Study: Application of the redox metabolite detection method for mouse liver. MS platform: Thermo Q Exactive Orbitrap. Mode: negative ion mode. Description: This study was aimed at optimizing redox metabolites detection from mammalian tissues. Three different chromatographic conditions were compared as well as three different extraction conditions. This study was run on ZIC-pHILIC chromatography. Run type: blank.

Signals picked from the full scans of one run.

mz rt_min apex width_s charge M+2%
123.045 9.94 1.7e4 16 - -
113.036 9.94 1.6e4 8 - -
315.058 9.94 1.6e4 14 - -
361.865 9.94 1.5e4 6 - -
341.869 9.94 1.4e4 9 - -
126.020 9.94 1.3e4 15 - -
464.992 9.94 1.3e4 8 - -
338.861 9.94 1.1e4 5 - -
123.009 9.96 1.5e4 10 - -
83.014 9.96 1.4e4 23 - -
253.145 9.96 1.4e4 22 - -
225.150 9.96 1.3e4 15 - -
162.020 9.96 1.2e4 7 - -
322.872 9.96 1.2e4 6 - -
181.959 9.99 1.7e4 15 - -
213.150 9.99 1.4e4 12 - -
308.883 9.99 1.3e4 13 - -
163.040 9.99 1.3e4 24 - -
186.115 9.99 1.3e4 10 - -
94.030 10.02 1.9e4 21 - -
327.181 10.02 1.7e4 7 - -
167.072 10.02 1.5e4 10 - -
214.934 10.02 1.5e4 12 - -
355.188 10.02 1.4e4 6 - -
119.050 10.02 1.4e4 12 - -
252.073 10.02 1.3e4 7 - -
154.960 10.02 1.2e4 15 - -
331.000 10.02 1.2e4 17 - -
235.954 10.06 2.2e4 35 - -
282.911 10.06 2.2e4 7 - -
412.850 10.06 1.7e4 15 - -
108.022 10.06 1.6e4 16 - -
192.103 10.06 1.2e4 10 - -
182.956 10.10 1.8e4 14 - -
428.826 10.10 1.7e4 7 - -
140.035 10.10 1.5e4 26 - -
126.092 10.10 1.4e4 11 - -
240.059 10.10 1.2e4 10 - -
72.970 10.10 1.2e4 17 - -
224.028 10.13 1.6e4 12 - -
